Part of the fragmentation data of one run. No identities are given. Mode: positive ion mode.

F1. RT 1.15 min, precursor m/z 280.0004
136.100 2
147.084 2
148.012 5
151.988 3
153.026 14
154.090 3
163.116 2
179.208 3
180.037 100
181.090 11
182.044 10
201.057 3
219.063 5
235.220 2
245.232 6
248.138 4
248.772 3
252.183 4
253.013 4
257.983 3
262.126 2
263.233 6

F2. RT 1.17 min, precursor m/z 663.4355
424.303 3
453.997 3
474.054 3
495.214 15
496.351 6
533.272 5
550.182 3
551.284 62
552.312 20
583.988 3
600.046 3
602.702 3
605.680 4
607.287 100
608.295 48
615.720 7
618.063 4
618.755 5
623.173 3
636.353 3
645.921 3
647.202 4

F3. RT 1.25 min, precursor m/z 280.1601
147.987 3
148.167 2
153.019 18
154.003 3
168.006 5
180.046 100
181.083 11
182.077 12
218.974 3
220.045 4
233.931 3
234.959 4
236.951 4
238.196 3
245.169 6
248.082 7
249.116 4
260.786 2
262.086 4
263.260 10
272.959 3
278.032 2

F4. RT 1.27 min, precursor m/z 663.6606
494.053 3
495.221 12
539.709 4
551.217 54
552.231 15
553.134 5
553.335 5
564.119 5
598.929 4
600.826 5
607.288 100
608.278 28
609.282 13
616.962 5
618.911 6
630.553 4
631.120 4
632.147 5
642.646 4
646.043 4
654.308 5
655.400 4

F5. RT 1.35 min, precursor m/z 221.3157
111.025 84
152.928 38
159.049 25
161.084 29
163.147 40
165.053 98
173.854 3
174.792 3
176.022 61
178.115 36
178.987 5
193.129 56
202.063 60
203.115 34
203.932 87
218.838 100

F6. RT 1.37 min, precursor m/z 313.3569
137.125 33
172.165 37
194.116 50
203.014 50
213.208 41
226.022 30
227.111 70
238.178 32
239.086 99
241.101 57
241.806 44
257.116 35
267.121 100
268.083 42
268.916 35
269.897 31
284.126 30
289.990 34
291.805 36
294.969 49
295.166 37
296.252 44

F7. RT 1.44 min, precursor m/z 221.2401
105.016 2
111.066 100
135.053 4
157.955 8
159.050 32
160.959 7
163.147 22
165.983 1
177.020 9
189.022 38
193.085 17
196.897 17
199.960 19
202.079 2
203.111 15
203.940 53
204.900 21
205.126 12
207.897 20
208.959 15
218.022 18

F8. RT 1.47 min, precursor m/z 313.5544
105.084 38
119.022 56
159.080 46
165.215 44
179.045 65
184.147 69
185.053 51
189.162 67
221.208 54
227.169 94
227.928 90
237.116 37
257.219 98
267.083 67
267.268 69
277.240 77
280.907 66
287.810 46
295.105 100
296.119 51
296.928 59
298.043 90

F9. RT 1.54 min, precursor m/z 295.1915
123.084 33
131.105 25
195.022 30
198.116 23
206.959 23
223.081 53
229.928 19
231.152 20
237.169 20
239.145 72
248.106 29
253.085 26
259.136 20
260.147 19
261.027 33
262.977 34
265.272 20
266.931 19
271.705 27
276.999 26
277.232 100
278.123 73

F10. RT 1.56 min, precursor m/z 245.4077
112.146 4
120.049 48
121.072 9
142.178 9
157.115 10
161.067 23
172.959 5
189.927 7
199.208 4
200.053 29
201.089 23
209.178 5
211.991 16
213.896 6
217.128 100
218.089 7
221.990 9
226.171 27
227.123 58
228.173 67
231.021 3
236.990 7

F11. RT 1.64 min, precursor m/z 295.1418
113.116 34
125.054 37
136.144 52
179.011 31
181.053 33
208.959 56
211.018 44
223.226 29
235.022 31
236.928 25
239.088 100
248.084 27
249.744 42
251.959 43
259.241 48
264.085 47
270.966 32
272.759 33
275.178 40
276.040 46
277.121 66
278.068 59

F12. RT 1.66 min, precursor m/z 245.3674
107.071 39
121.115 27
135.178 18
144.084 32
175.209 25
186.084 21
186.875 62
189.107 34
201.079 91
203.902 51
208.021 12
209.044 38
213.116 12
217.076 100
217.897 16
221.240 13
221.866 21
224.178 14
226.828 35
227.233 25
227.927 23
228.239 21

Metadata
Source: Fungi
Mass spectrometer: amaZon X
Preparation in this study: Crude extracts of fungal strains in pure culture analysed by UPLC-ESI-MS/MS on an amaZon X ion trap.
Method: UPLC-ESI-MS/MS, amaZon X
Material: crude extract of pure fungal culture
Setting: root endosphere isolate
Dataset: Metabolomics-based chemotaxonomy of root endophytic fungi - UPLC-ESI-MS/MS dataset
